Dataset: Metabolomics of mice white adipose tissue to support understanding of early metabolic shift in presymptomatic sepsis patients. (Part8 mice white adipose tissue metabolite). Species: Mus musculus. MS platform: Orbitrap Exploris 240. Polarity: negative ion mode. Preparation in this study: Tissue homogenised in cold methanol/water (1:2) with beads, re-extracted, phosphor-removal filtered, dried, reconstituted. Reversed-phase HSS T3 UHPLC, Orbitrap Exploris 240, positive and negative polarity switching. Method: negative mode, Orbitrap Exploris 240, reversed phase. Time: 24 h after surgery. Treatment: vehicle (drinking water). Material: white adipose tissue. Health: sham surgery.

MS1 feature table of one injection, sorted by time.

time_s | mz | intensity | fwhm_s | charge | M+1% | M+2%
766 | 200.859 | 1.3e5 | 4 | - | - | -
766 | 241.914 | 6.8e4 | 9 | - | - | -
766 | 171.886 | 5.5e4 | 31 | - | - | -
766 | 165.844 | 5.2e4 | 25 | - | - | -
766 | 142.929 | 4.7e4 | 8 | - | - | -
766 | 162.934 | 3.6e4 | 39 | - | - | -
766 | 199.851 | 3.5e4 | 9 | - | - | -
767 | 166.994 | 4.5e4 | 68 | - | - | -
767 | 294.880 | 4.2e4 | 49 | - | - | -
767 | 271.874 | 4.1e4 | 33 | - | - | -
768 | 219.951 | 1.4e5 | 6 | - | - | -
768 | 690.750 | 4.3e4 | 16 | - | - | -
768 | 321.872 | 3.8e4 | 3 | - | - | -
768 | 302.874 | 3.8e4 | 14 | - | - | -
768 | 466.796 | 3.6e4 | 10 | - | - | -
768 | 455.786 | 3.5e4 | 14 | - | - | -
768 | 147.939 | 3.5e4 | 51 | - | - | -
769 | 553.876 | 3.8e4 | 9 | - | - | -
770 | 263.866 | 5.2e4 | 226 | - | - | -
770 | 318.872 | 3.6e4 | 4 | - | - | -
770 | 266.896 | 4.0e4 | 15 | - | - | -
770 | 355.849 | 4.0e4 | 14 | - | - | -
770 | 201.867 | 3.7e4 | 19 | - | - | -
770 | 191.946 | 3.7e4 | 15 | - | - | -
770 | 244.884 | 3.6e4 | 6 | - | - | -
771 | 127.942 | 5.5e4 | 5 | - | - | -
771 | 83.931 | 4.9e4 | 10 | - | - | -
771 | 171.947 | 3.6e4 | 11 | - | - | -
772 | 172.893 | 3.9e4 | 23 | - | - | -
772 | 238.858 | 3.8e4 | 20 | - | - | -
772 | 372.901 | 3.7e4 | 47 | - | - | -
774 | 231.871 | 4.1e4 | 122 | - | - | -
774 | 223.901 | 1.1e5 | 5 | - | - | -
775 | 541.824 | 4.6e4 | 23 | - | - | -
775 | 538.801 | 4.1e4 | 91 | - | - | -
775 | 156.895 | 3.9e4 | 19 | - | - | -
775 | 363.883 | 3.9e4 | 4 | - | - | -
776 | 206.855 | 3.8e4 | 12 | - | - | -
777 | 209.919 | 5.1e4 | 6 | - | - | -
777 | 184.890 | 3.8e4 | 59 | - | - | -
777 | 437.814 | 3.6e4 | 32 | - | - | -
777 | 102.933 | 7.2e4 | 4 | - | - | -
778 | 294.880 | 4.4e4 | 90 | - | - | -
778 | 327.906 | 3.8e4 | 14 | - | - | -
779 | 270.971 | 4.8e4 | 168 | - | - | -
779 | 535.807 | 3.5e4 | 47 | - | - | -
779 | 463.890 | 4.7e4 | 23 | - | - | -
779 | 327.831 | 4.3e4 | 26 | - | - | -
779 | 123.911 | 4.2e4 | 9 | - | - | -
780 | 384.874 | 4.0e4 | 25 | - | - | -
780 | 490.111 | 3.6e4 | 5 | - | - | -
780 | 546.195 | 3.6e4 | 7 | - | - | -
781 | 477.141 | 1.2e5 | 7 | 1 | 34 | 35
781 | 532.151 | 5.5e4 | 4 | - | - | -
781 | 414.851 | 4.0e4 | 32 | - | - | -
781 | 474.193 | 1.7e5 | 7 | 1 | 27 | -
781 | 766.054 | 1.2e5 | 6 | 1 | 41 | 31
781 | 487.170 | 8.7e4 | 7 | 1 | 39 | -
781 | 536.166 | 8.5e4 | 8 | - | - | -
781 | 429.267 | 6.5e4 | 5 | - | - | -
781 | 503.156 | 5.1e4 | 5 | - | - | -
781 | 289.895 | 4.7e4 | 84 | - | - | -
781 | 517.241 | 4.6e4 | 6 | - | - | -
781 | 542.180 | 4.2e4 | 7 | - | - | -
781 | 508.171 | 3.9e4 | 4 | - | - | -
781 | 458.129 | 3.5e4 | 5 | - | - | -
782 | 526.137 | 5.9e4 | 6 | - | - | -
782 | 528.134 | 4.0e4 | 5 | - | - | -
783 | 756.024 | 7.9e4 | 6 | - | - | -
783 | 407.879 | 4.1e4 | 14 | - | - | -
783 | 256.868 | 3.6e4 | 23 | - | - | -
783 | 238.858 | 3.6e4 | 7 | - | - | -
785 | 102.934 | 9.2e4 | 8 | - | - | -
786 | 201.867 | 4.1e4 | 9 | - | - | -
786 | 131.944 | 3.9e4 | 59 | - | - | -
787 | 241.914 | 6.5e4 | 3 | - | - | -
787 | 259.872 | 4.7e4 | 5 | - | - | -
787 | 209.919 | 3.9e4 | 6 | - | - | -
787 | 355.849 | 3.8e4 | 23 | - | - | -
787 | 507.876 | 3.7e4 | 25 | - | - | -
787 | 462.878 | 7.4e4 | 15 | - | - | -
787 | 251.938 | 5.3e4 | 44 | - | - | -
787 | 266.896 | 4.1e4 | 13 | - | - | -
788 | 219.951 | 1.1e5 | 22 | - | - | -
788 | 104.929 | 4.2e4 | 33 | - | - | -
789 | 223.901 | 1.3e5 | 56 | - | - | -
789 | 309.857 | 4.1e4 | 65 | - | - | -
789 | 170.833 | 5.1e4 | 68 | - | - | -
789 | 557.871 | 4.7e4 | 11 | - | - | -
790 | 218.952 | 4.2e4 | 17 | - | - | -
790 | 673.742 | 4.0e4 | 81 | - | - | -
790 | 617.768 | 3.8e4 | 22 | - | - | -
790 | 403.849 | 3.6e4 | 10 | - | - | -
791 | 464.803 | 4.4e4 | 46 | - | - | -
791 | 468.816 | 3.8e4 | 31 | - | - | -
792 | 450.843 | 3.5e4 | 19 | - | - | -
795 | 573.789 | 5.2e4 | 52 | - | - | -
795 | 214.880 | 3.9e4 | 15 | - | - | -
795 | 616.768 | 4.1e4 | 5 | - | - | -
795 | 544.818 | 3.8e4 | 32 | - | - | -
796 | 171.947 | 4.5e4 | 33 | - | - | -
796 | 365.884 | 4.2e4 | 86 | - | - | -
796 | 312.836 | 4.1e4 | 8 | - | - | -
796 | 124.891 | 4.1e4 | 46 | - | - | -
796 | 199.851 | 3.9e4 | 15 | - | - | -
797 | 304.915 | 3.8e4 | 5 | - | - | -
797 | 305.870 | 3.5e4 | 8 | - | - | -
798 | 624.707 | 3.7e4 | 47 | - | - | -
799 | 325.907 | 4.5e4 | 32 | - | - | -
799 | 189.940 | 4.0e4 | 26 | - | - | -
799 | 100.953 | 3.6e4 | 7 | - | - | -
799 | 266.896 | 3.5e4 | 34 | - | - | -
800 | 102.934 | 8.2e4 | 7 | - | - | -
800 | 127.942 | 4.2e4 | 30 | - | - | -
800 | 519.778 | 4.0e4 | 15 | - | - | -
801 | 156.895 | 3.9e4 | 54 | - | - | -
801 | 539.826 | 3.8e4 | 15 | - | - | -
801 | 209.919 | 3.7e4 | 5 | - | - | -
801 | 454.135 | 3.5e4 | 7 | - | - | -
802 | 219.951 | 1.2e5 | 18 | - | - | -
802 | 147.939 | 3.8e4 | 13 | - | - | -
802 | 452.923 | 3.7e4 | 14 | - | - | -
802 | 367.877 | 3.6e4 | 14 | - | - | -
802 | 557.871 | 3.6e4 | 5 | - | - | -
802 | 489.826 | 5.0e4 | 150 | - | - | -
802 | 327.831 | 5.0e4 | 20 | - | - | -
803 | 793.691 | 4.0e4 | 24 | - | - | -
804 | 159.887 | 4.6e4 | 133 | - | - | -
804 | 417.849 | 4.0e4 | 10 | - | - | -
804 | 437.814 | 3.8e4 | 5 | - | - | -
804 | 530.792 | 3.6e4 | 5 | - | - | -
804 | 181.907 | 3.9e4 | 30 | - | - | -
805 | 294.954 | 4.3e4 | 136 | - | - | -
805 | 348.839 | 3.6e4 | 56 | - | - | -
806 | 200.859 | 1.1e5 | 3 | - | - | -
806 | 384.874 | 3.9e4 | 9 | - | - | -
806 | 271.874 | 3.8e4 | 23 | - | - | -
806 | 285.853 | 4.5e4 | 28 | - | - | -
806 | 142.929 | 3.9e4 | 9 | - | - | -
806 | 235.827 | 3.8e4 | 6 | - | - | -
806 | 132.923 | 3.6e4 | 28 | - | - | -
807 | 306.908 | 4.1e4 | 18 | - | - | -
807 | 481.792 | 3.6e4 | 5 | - | - | -
808 | 146.884 | 4.0e4 | 18 | - | - | -
808 | 319.890 | 3.9e4 | 36 | - | - | -
808 | 102.934 | 8.2e4 | 9 | - | - | -
808 | 260.917 | 4.9e4 | 131 | - | - | -
808 | 130.984 | 4.1e4 | 27 | - | - | -
809 | 518.831 | 4.3e4 | 42 | - | - | -
809 | 297.925 | 4.2e4 | 10 | - | - | -
810 | 231.871 | 5.1e4 | 29 | - | - | -
810 | 690.751 | 3.8e4 | 3 | - | - | -
810 | 155.897 | 4.4e4 | 12 | - | - | -
810 | 790.695 | 3.6e4 | 4 | - | - | -
811 | 343.893 | 4.2e4 | 25 | - | - | -
812 | 102.933 | 7.7e4 | 5 | - | - | -
813 | 346.864 | 4.4e4 | 115 | - | - | -
813 | 602.765 | 4.3e4 | 27 | - | - | -
813 | 860.678 | 3.9e4 | 11 | - | - | -
814 | 451.808 | 4.1e4 | 13 | - | - | -
816 | 200.859 | 1.1e5 | 4 | - | - | -
816 | 133.904 | 4.1e4 | 84 | - | - | -
816 | 290.890 | 3.9e4 | 7 | - | - | -
816 | 174.952 | 3.7e4 | 59 | - | - | -
816 | 201.867 | 5.1e4 | 5 | - | - | -
816 | 132.923 | 3.5e4 | 6 | - | - | -
817 | 168.836 | 4.1e4 | 13 | - | - | -
817 | 594.838 | 3.6e4 | 17 | - | - | -
818 | 212.921 | 6.6e4 | 45 | - | - | -
818 | 327.831 | 4.8e4 | 13 | - | - | -
818 | 172.894 | 3.6e4 | 9 | - | - | -
818 | 271.874 | 3.5e4 | 22 | - | - | -
819 | 147.939 | 4.0e4 | 51 | - | - | -
819 | 203.074 | 3.6e4 | 5 | - | - | -
820 | 748.724 | 3.6e4 | 7 | - | - | -
820 | 248.922 | 3.7e4 | 17 | - | - | -
821 | 199.887 | 4.1e4 | 57 | - | - | -
822 | 178.904 | 4.2e4 | 43 | - | - | -
822 | 214.880 | 3.6e4 | 12 | - | - | -
823 | 191.946 | 4.3e4 | 5 | - | - | -
823 | 321.872 | 4.0e4 | 15 | - | - | -
823 | 154.974 | 3.8e4 | 48 | - | - | -
823 | 123.911 | 3.6e4 | 30 | - | - | -
824 | 102.934 | 8.6e4 | 11 | - | - | -
824 | 673.742 | 4.9e4 | 60 | - | - | -
824 | 464.803 | 4.8e4 | 46 | - | - | -
824 | 175.962 | 6.8e4 | 65 | - | - | -
824 | 778.711 | 4.1e4 | 48 | - | - | -
824 | 302.874 | 4.1e4 | 88 | - | - | -
825 | 162.933 | 4.1e4 | 38 | - | - | -
825 | 591.763 | 3.5e4 | 7 | - | - | -
826 | 219.951 | 1.2e5 | 19 | - | - | -
826 | 165.894 | 4.1e4 | 7 | - | - | -
826 | 222.841 | 4.0e4 | 5 | - | - | -
826 | 319.890 | 4.0e4 | 14 | - | - | -
826 | 202.929 | 3.6e4 | 38 | - | - | -
826 | 136.892 | 4.7e4 | 15 | - | - | -
827 | 557.871 | 3.9e4 | 34 | - | - | -
828 | 496.790 | 4.1e4 | 70 | - | - | -
828 | 417.849 | 3.8e4 | 18 | - | - | -
828 | 149.004 | 4.7e4 | 110 | - | - | -
829 | 187.097 | 4.0e4 | 5 | - | - | -
829 | 112.988 | 3.8e4 | 6 | - | - | -
829 | 157.863 | 3.7e4 | 22 | - | - | -
829 | 556.720 | 4.5e4 | 53 | - | - | -
829 | 488.778 | 3.6e4 | 6 | - | - | -
829 | 305.870 | 3.6e4 | 24 | - | - | -
830 | 102.933 | 6.8e4 | 3 | - | - | -
830 | 538.826 | 3.8e4 | 7 | - | - | -
831 | 541.824 | 4.2e4 | 14 | - | - | -
831 | 320.834 | 3.7e4 | 11 | - | - | -
831 | 299.825 | 3.5e4 | 5 | - | - | -
832 | 219.951 | 9.1e4 | 3 | - | - | -
832 | 793.690 | 5.0e4 | 25 | - | - | -
832 | 308.864 | 4.8e4 | 39 | - | - | -
832 | 289.895 | 4.0e4 | 11 | - | - | -
832 | 318.891 | 3.8e4 | 7 | - | - | -
832 | 756.740 | 3.6e4 | 10 | - | - | -
833 | 223.901 | 1.2e5 | 6 | - | - | -
833 | 355.849 | 3.6e4 | 18 | - | - | -
833 | 535.807 | 3.5e4 | 14 | - | - | -
834 | 216.870 | 3.9e4 | 4 | - | - | -
835 | 102.933 | 7.8e4 | 5 | - | - | -
835 | 284.878 | 3.8e4 | 7 | - | - | -
835 | 250.884 | 4.1e4 | 57 | - | - | -
835 | 209.919 | 4.0e4 | 9 | - | - | -
836 | 611.718 | 4.5e4 | 7 | - | - | -
836 | 318.798 | 4.2e4 | 34 | - | - | -
837 | 201.867 | 4.1e4 | 7 | - | - | -
837 | 218.952 | 4.0e4 | 59 | - | - | -
837 | 748.723 | 3.6e4 | 11 | - | - | -
839 | 219.951 | 1.1e5 | 7 | - | - | -
839 | 384.874 | 4.6e4 | 58 | - | - | -
839 | 517.779 | 3.9e4 | 20 | - | - | -
839 | 369.877 | 3.9e4 | 6 | - | - | -
839 | 285.853 | 3.9e4 | 34 | - | - | -
839 | 100.905 | 3.7e4 | 7 | - | - | -
839 | 474.781 | 5.2e4 | 84 | - | - | -
839 | 141.936 | 3.8e4 | 26 | - | - | -
839 | 324.908 | 3.7e4 | 5 | - | - | -
839 | 348.839 | 3.7e4 | 24 | - | - | -
839 | 418.846 | 3.5e4 | 6 | - | - | -
840 | 274.960 | 5.1e4 | 66 | - | - | -
840 | 276.896 | 4.5e4 | 21 | - | - | -
841 | 266.896 | 4.3e4 | 16 | - | - | -
841 | 104.929 | 4.1e4 | 22 | - | - | -
841 | 790.695 | 3.6e4 | 24 | - | - | -
841 | 102.934 | 8.2e4 | 9 | - | - | -
841 | 462.878 | 7.2e4 | 37 | - | - | -
841 | 346.863 | 4.8e4 | 41 | - | - | -
841 | 155.897 | 4.7e4 | 34 | - | - | -
841 | 162.934 | 3.7e4 | 14 | - | - | -
842 | 223.901 | 1.3e5 | 13 | - | - | -
842 | 223.951 | 4.4e4 | 67 | - | - | -
843 | 320.834 | 3.8e4 | 5 | - | - | -
845 | 654.806 | 4.5e4 | 28 | - | - | -
845 | 305.870 | 3.7e4 | 25 | - | - | -
845 | 257.920 | 4.1e4 | 39 | - | - | -
845 | 319.889 | 3.6e4 | 9 | - | - | -
845 | 437.814 | 3.5e4 | 9 | - | - | -
846 | 201.867 | 5.6e4 | 24 | - | - | -
846 | 259.872 | 4.9e4 | 14 | - | - | -
846 | 174.952 | 3.8e4 | 8 | - | - | -
846 | 284.877 | 3.8e4 | 6 | - | - | -
847 | 131.944 | 4.4e4 | 32 | - | - | -
847 | 385.163 | 3.7e4 | 9 | - | - | -
847 | 187.098 | 3.7e4 | 9 | - | - | -
848 | 147.935 | 3.8e4 | 7 | - | - | -
848 | 231.871 | 3.8e4 | 10 | - | - | -
848 | 172.894 | 3.6e4 | 24 | - | - | -
849 | 617.768 | 3.6e4 | 9 | - | - | -
849 | 325.907 | 3.8e4 | 29 | - | - | -
849 | 321.872 | 3.7e4 | 22 | - | - | -
850 | 462.878 | 7.3e4 | 4 | - | - | -
850 | 519.778 | 4.5e4 | 13 | - | - | -
850 | 690.749 | 3.9e4 | 7 | - | - | -
851 | 223.901 | 1.1e5 | 7 | - | - | -
851 | 793.690 | 4.9e4 | 5 | - | - | -
851 | 527.808 | 3.8e4 | 7 | - | - | -
851 | 147.942 | 3.8e4 | 53 | - | - | -
852 | 146.884 | 4.4e4 | 9 | - | - | -
852 | 182.902 | 4.1e4 | 115 | - | - | -
852 | 168.836 | 3.9e4 | 9 | - | - | -
852 | 266.896 | 3.7e4 | 9 | - | - | -
852 | 372.901 | 3.6e4 | 11 | - | - | -
852 | 271.874 | 3.5e4 | 28 | - | - | -
853 | 357.922 | 5.0e4 | 47 | - | - | -
853 | 365.884 | 4.4e4 | 40 | - | - | -
853 | 260.902 | 3.7e4 | 8 | - | - | -
854 | 181.907 | 3.6e4 | 30 | - | - | -
855 | 778.711 | 3.7e4 | 22 | - | - | -
856 | 538.801 | 4.2e4 | 23 | - | - | -
856 | 246.908 | 3.8e4 | 16 | - | - | -
856 | 235.827 | 4.6e4 | 5 | - | - | -
856 | 248.922 | 3.9e4 | 3 | - | - | -
856 | 176.875 | 3.8e4 | 7 | - | - | -
856 | 165.894 | 3.8e4 | 11 | - | - | -
856 | 174.952 | 3.8e4 | 9 | - | - | -
857 | 171.947 | 4.1e4 | 30 | - | - | -
857 | 766.695 | 3.6e4 | 6 | - | - | -
857 | 624.707 | 3.6e4 | 5 | - | - | -
858 | 166.994 | 4.2e4 | 80 | - | - | -
858 | 147.935 | 3.9e4 | 8 | - | - | -
858 | 216.870 | 4.9e4 | 28 | - | - | -
858 | 793.690 | 4.7e4 | 8 | - | - | -
858 | 598.855 | 3.5e4 | 12 | - | - | -
860 | 184.890 | 4.4e4 | 60 | - | - | -
860 | 212.921 | 4.8e4 | 23 | - | - | -
860 | 228.897 | 4.1e4 | 16 | - | - | -
861 | 394.818 | 4.1e4 | 6 | - | - | -
861 | 191.946 | 4.0e4 | 24 | - | - | -
861 | 451.808 | 3.9e4 | 9 | - | - | -
861 | 168.836 | 3.8e4 | 28 | - | - | -
862 | 223.951 | 4.5e4 | 38 | - | - | -
862 | 539.825 | 3.8e4 | 16 | - | - | -
862 | 450.843 | 3.5e4 | 8 | - | - | -
862 | 223.901 | 1.2e5 | 13 | - | - | -
862 | 159.887 | 4.8e4 | 8 | - | - | -
862 | 748.724 | 3.9e4 | 16 | - | - | -
862 | 500.156 | 3.5e4 | 12 | - | - | -
863 | 462.878 | 7.5e4 | 10 | - | - | -
863 | 134.875 | 3.6e4 | 16 | - | - | -
864 | 455.138 | 4.5e4 | 14 | - | - | -
864 | 437.814 | 4.1e4 | 37 | - | - | -
864 | 624.707 | 3.8e4 | 3 | - | - | -
864 | 219.951 | 1.2e5 | 43 | - | - | -
864 | 575.125 | 7.9e4 | 6 | - | - | -
864 | 473.191 | 6.4e4 | 16 | - | - | -
864 | 444.106 | 6.1e4 | 16 | - | - | -
864 | 257.920 | 4.3e4 | 28 | - | - | -
865 | 102.934 | 9.0e4 | 26 | - | - | -
865 | 487.170 | 7.7e4 | 14 | - | - | -
865 | 141.936 | 3.7e4 | 8 | - | - | -
866 | 470.198 | 8.5e4 | 11 | 1 | 41 | 49
866 | 440.156 | 5.7e4 | 13 | - | - | -
866 | 468.816 | 4.3e4 | 12 | - | - | -
866 | 407.879 | 4.3e4 | 9 | - | - | -
866 | 404.161 | 4.0e4 | 5 | - | - | -
866 | 372.901 | 3.8e4 | 21 | - | - | -
866 | 464.164 | 2.4e5 | 13 | 1 | 31 | 30
866 | 425.170 | 2.0e5 | 11 | 1 | 32 | -
866 | 454.135 | 1.8e5 | 12 | - | - | -
866 | 402.164 | 1.7e5 | 4 | - | - | -
866 | 383.190 | 1.7e5 | 7 | 1 | 24 | -
866 | 450.184 | 1.6e5 | 12 | 1 | 24 | 27
866 | 456.132 | 9.0e4 | 12 | - | - | -
866 | 712.459 | 6.6e4 | 9 | - | - | -
866 | 259.872 | 4.7e4 | 12 | - | - | -
866 | 594.838 | 4.7e4 | 21 | - | - | -
866 | 174.952 | 4.2e4 | 11 | - | - | -
866 | 136.892 | 3.9e4 | 11 | - | - | -
866 | 442.152 | 3.7e4 | 10 | - | - | -
867 | 460.213 | 1.8e5 | 11 | 1 | 29 | -
867 | 633.166 | 6.7e4 | 11 | - | - | -
867 | 445.239 | 6.4e4 | 15 | - | - | -
867 | 426.829 | 5.0e4 | 38 | - | - | -
867 | 565.096 | 4.7e4 | 14 | - | - | -
867 | 690.750 | 4.2e4 | 15 | - | - | -
867 | 542.180 | 3.9e4 | 5 | - | - | -
867 | 538.187 | 3.7e4 | 7 | - | - | -
868 | 503.155 | 4.9e4 | 11 | - | - | -
868 | 553.876 | 4.7e4 | 22 | - | - | -
868 | 101.981 | 4.3e4 | 35 | - | - | -
868 | 248.922 | 4.1e4 | 16 | - | - | -
868 | 164.836 | 4.2e4 | 59 | - | - | -
868 | 463.890 | 4.1e4 | 12 | - | - | -
868 | 673.742 | 4.0e4 | 12 | - | - | -
868 | 327.906 | 3.9e4 | 56 | - | - | -
869 | 464.803 | 4.3e4 | 41 | - | - | -
870 | 446.103 | 5.4e4 | 16 | - | - | -
870 | 186.934 | 4.6e4 | 57 | - | - | -
870 | 444.879 | 4.7e4 | 11 | - | - | -
870 | 147.939 | 4.0e4 | 32 | - | - | -
870 | 195.855 | 3.9e4 | 12 | - | - | -
870 | 669.749 | 3.5e4 | 16 | - | - | -
871 | 136.872 | 4.1e4 | 12 | - | - | -
871 | 276.896 | 4.1e4 | 24 | - | - | -
871 | 541.824 | 3.7e4 | 17 | - | - | -
871 | 158.893 | 3.6e4 | 8 | - | - | -
872 | 462.878 | 7.6e4 | 14 | - | - | -
872 | 333.864 | 3.6e4 | 4 | - | - | -
874 | 102.934 | 7.9e4 | 12 | - | - | -
874 | 155.897 | 4.4e4 | 11 | - | - | -
874 | 397.138 | 3.5e4 | 7 | - | - | -
875 | 202.929 | 3.7e4 | 7 | - | - | -
876 | 251.915 | 4.3e4 | 37 | - | - | -
876 | 235.827 | 4.2e4 | 18 | - | - | -
876 | 162.934 | 3.7e4 | 24 | - | - | -
876 | 306.908 | 4.2e4 | 16 | - | - | -
876 | 553.876 | 3.8e4 | 7 | - | - | -
878 | 101.981 | 3.9e4 | 5 | - | - | -
880 | 102.934 | 8.1e4 | 12 | - | - | -
880 | 294.880 | 4.1e4 | 17 | - | - | -
880 | 290.890 | 3.9e4 | 12 | - | - | -
881 | 417.849 | 4.0e4 | 27 | - | - | -
882 | 624.707 | 4.7e4 | 12 | - | - | -
882 | 325.906 | 4.1e4 | 22 | - | - | -
882 | 766.696 | 3.9e4 | 7 | - | - | -
882 | 319.890 | 3.6e4 | 5 | - | - | -
883 | 372.901 | 4.6e4 | 7 | - | - | -
